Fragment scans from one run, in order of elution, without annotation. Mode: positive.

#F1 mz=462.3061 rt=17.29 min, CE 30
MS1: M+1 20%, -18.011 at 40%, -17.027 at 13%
m/e	88.1118	102.1277	293.9131	67.6670	66.6098	93.3240
Intensity	100	56	32	31	29	28

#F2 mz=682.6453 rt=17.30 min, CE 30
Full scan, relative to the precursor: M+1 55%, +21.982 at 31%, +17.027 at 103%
m/e	88.1121	470.7731	324.3439	424.0608	180.8967	132.0528	74.8996
Intensity	100	83	76	76	73	71	69

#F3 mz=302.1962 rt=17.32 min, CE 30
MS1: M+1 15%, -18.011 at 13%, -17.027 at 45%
m/e	88.1120	264.6880	93.3531
Intensity	100	75	72

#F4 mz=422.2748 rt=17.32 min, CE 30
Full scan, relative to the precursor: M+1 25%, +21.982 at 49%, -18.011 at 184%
m/e	331.0945	98.0734	102.9953	89.0029	396.7904
Intensity	100	97	88	85	83

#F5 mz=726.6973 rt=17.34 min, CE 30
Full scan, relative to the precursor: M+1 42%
m/e	515.5287	134.0850	194.8479	97.1922	108.7658
Intensity	100	97	88	83	83

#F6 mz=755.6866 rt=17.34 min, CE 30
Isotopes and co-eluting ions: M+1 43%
m/e	148.8546	585.1770	184.0724	532.3914
Intensity	100	89	86	85

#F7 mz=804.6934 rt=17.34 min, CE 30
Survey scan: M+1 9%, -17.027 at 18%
m/e	184.0731	185.0766	186.0775	86.0964	125.0000	597.6924
Intensity	100	21	12	4	3	1

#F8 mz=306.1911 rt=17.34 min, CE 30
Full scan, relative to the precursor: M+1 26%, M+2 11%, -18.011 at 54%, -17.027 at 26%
m/e	64.8708	233.6001	120.6090	183.1382	75.9797	117.5731	133.6040
Intensity	100	92	89	86	84	79	79

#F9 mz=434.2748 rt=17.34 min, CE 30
m/e	88.1120	59.0603	74.0961	424.2138	141.9510	154.1104	70.0847
Intensity	100	89	62	46	40	38	37

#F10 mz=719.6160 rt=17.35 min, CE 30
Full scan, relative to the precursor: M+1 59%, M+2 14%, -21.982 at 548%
m/e	719.6150	79.9576	659.5938	111.0994
Intensity	100	6	3	1

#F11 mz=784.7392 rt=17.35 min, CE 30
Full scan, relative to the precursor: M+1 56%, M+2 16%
m/e	88.1119	184.0738	470.2193	487.1995	135.0680	559.8809	437.3214
Intensity	100	10	2	2	2	2	2

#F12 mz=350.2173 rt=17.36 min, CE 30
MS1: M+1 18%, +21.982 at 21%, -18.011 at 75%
m/e	124.4394	282.7965	163.8319	245.7748	73.2333
Intensity	100	94	78	78	77

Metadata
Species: Caenorhabditis elegans
Acquired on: Thermo Orbitrap ID-X Tribrid
Method: positive mode lipidomics, C18
Material: whole worms (day 1 adults)
Time: day 1 adult
Genotype: wild type
Medium: NGM plates with OP50, 51 mM NaCl
Sample: sample source: C.Elegans tissue
Project: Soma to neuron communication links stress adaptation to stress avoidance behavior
